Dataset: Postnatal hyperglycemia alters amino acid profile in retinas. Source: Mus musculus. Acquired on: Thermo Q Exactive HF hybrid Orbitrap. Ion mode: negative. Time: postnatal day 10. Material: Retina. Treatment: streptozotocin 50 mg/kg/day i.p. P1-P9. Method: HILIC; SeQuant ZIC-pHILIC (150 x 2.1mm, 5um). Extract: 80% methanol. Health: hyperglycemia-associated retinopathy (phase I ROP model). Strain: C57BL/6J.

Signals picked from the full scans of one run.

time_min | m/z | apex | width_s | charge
24.52 | 224.906 | 2.1e4 | 26 | -
24.52 | 94.996 | 2.1e4 | 27 | -
24.52 | 886.726 | 1.9e4 | 18 | -
24.52 | 864.719 | 1.7e4 | 13 | -
24.54 | 100.000 | 1.6e5 | 27 | -
24.54 | 389.877 | 8.6e4 | 42 | -
24.54 | 168.961 | 7.5e4 | 23 | -
24.54 | 930.691 | 7.1e4 | 35 | -
24.54 | 348.387 | 6.2e4 | 36 | -
24.54 | 367.894 | 5.9e4 | 14 | -
24.54 | 114.935 | 5.9e4 | 139 | -
24.54 | 654.789 | 4.6e4 | 24 | -
24.54 | 295.405 | 3.9e4 | 13 | -
24.54 | 420.877 | 3.7e4 | 28 | -
24.54 | 190.954 | 3.2e4 | 21 | -
24.54 | 222.862 | 3.1e4 | 5 | -
24.54 | 185.975 | 2.4e4 | 19 | -
24.54 | 238.912 | 2.2e4 | 15 | -
24.54 | 719.262 | 2.2e4 | 9 | -
24.54 | 180.957 | 2.2e4 | 29 | -
24.54 | 292.908 | 2.0e4 | 25 | -
24.56 | 102.989 | 1.5e5 | 29 | -
24.56 | 93.018 | 5.7e4 | 14 | -
24.56 | 431.868 | 5.0e4 | 39 | -
24.56 | 401.369 | 4.7e4 | 41 | -
24.56 | 134.972 | 4.5e4 | 34 | -
24.56 | 158.934 | 3.2e4 | 25 | -
24.56 | 908.705 | 3.0e4 | 26 | -
24.56 | 451.877 | 2.6e4 | 23 | -
24.56 | 724.772 | 2.4e4 | 14 | -
24.56 | 178.974 | 1.9e4 | 29 | -
24.56 | 738.112 | 1.8e4 | 23 | -
24.58 | 718.762 | 1.3e5 | 35 | -
24.58 | 162.920 | 1.2e5 | 12 | -
24.58 | 188.891 | 5.7e4 | 22 | -
24.58 | 200.956 | 5.5e4 | 34 | -
24.58 | 144.942 | 4.9e4 | 12 | -
24.58 | 158.943 | 4.3e4 | 26 | -
24.58 | 196.935 | 4.2e4 | 36 | -
24.58 | 91.039 | 3.1e4 | 9 | -
24.58 | 134.984 | 2.8e4 | 40 | -
24.58 | 760.753 | 2.2e4 | 22 | -
24.58 | 101.023 | 2.2e4 | 6 | -
24.58 | 983.673 | 2.0e4 | 23 | -
24.58 | 630.833 | 1.7e4 | 32 | -
24.58 | 332.901 | 1.6e4 | 26 | -
24.58 | 123.016 | 1.6e4 | 8 | -
24.61 | 167.960 | 1.3e5 | 25 | -
24.61 | 632.793 | 6.9e4 | 35 | -
24.61 | 186.971 | 6.6e4 | 26 | -
24.61 | 579.811 | 4.8e4 | 38 | -
24.61 | 294.995 | 2.4e4 | 9 | -
24.61 | 557.841 | 2.4e4 | 25 | -
24.61 | 515.850 | 2.4e4 | 33 | -
24.63 | 185.970 | 8.2e4 | 32 | -
24.63 | 754.083 | 4.3e4 | 25 | -
24.63 | 683.440 | 4.1e4 | 26 | -
24.63 | 273.925 | 4.0e4 | 19 | -
24.63 | 504.859 | 3.5e4 | 9 | -
24.63 | 838.057 | 3.2e4 | 15 | -
24.63 | 348.888 | 3.1e4 | 35 | -
24.63 | 480.853 | 2.8e4 | 22 | -
24.63 | 368.884 | 2.7e4 | 43 | -
24.63 | 613.800 | 2.5e4 | 31 | 1
24.63 | 560.316 | 1.7e4 | 20 | -
24.65 | 559.814 | 8.0e4 | 39 | -
24.65 | 685.775 | 7.8e4 | 36 | 1
24.65 | 325.903 | 4.8e4 | 23 | -
24.65 | 82.973 | 2.5e4 | 17 | -
24.65 | 79.998 | 2.4e4 | 18 | -
24.65 | 652.815 | 2.4e4 | 22 | -
24.65 | 495.841 | 2.0e4 | 10 | -
24.65 | 652.789 | 2.0e4 | 7 | -
24.67 | 122.991 | 5.0e4 | 5 | -
24.67 | 145.006 | 4.7e4 | 9 | -
24.67 | 802.738 | 2.8e4 | 26 | -
24.67 | 258.909 | 1.8e4 | 8 | -
24.67 | 754.417 | 1.7e4 | 28 | -
24.69 | 648.118 | 1.9e4 | 30 | -
24.69 | 101.989 | 1.7e4 | 25 | -
24.71 | 101.040 | 2.2e4 | 21 | -
24.71 | 100.929 | 1.6e4 | 9 | -
24.73 | 122.991 | 4.4e4 | 8 | -
24.73 | 91.039 | 2.3e4 | 9 | -
24.75 | 100.966 | 1.1e5 | 13 | -
24.75 | 101.023 | 1.9e4 | 16 | -
24.80 | 101.002 | 1.2e5 | 13 | -
24.82 | 375.869 | 7.7e4 | 11 | -
24.82 | 840.700 | 2.5e4 | 11 | -
24.82 | 567.802 | 1.8e4 | 11 | -
24.82 | 726.749 | 1.8e4 | 12 | -
24.84 | 408.855 | 1.0e5 | 11 | 1
24.84 | 355.872 | 9.8e4 | 9 | -
24.84 | 628.771 | 4.4e4 | 9 | -
24.84 | 673.766 | 2.9e4 | 11 | -
24.84 | 620.784 | 2.4e4 | 11 | -
24.84 | 734.736 | 2.4e4 | 8 | -
24.84 | 693.761 | 2.4e4 | 9 | -
24.84 | 562.799 | 2.3e4 | 11 | -
24.84 | 342.883 | 2.0e4 | 9 | -
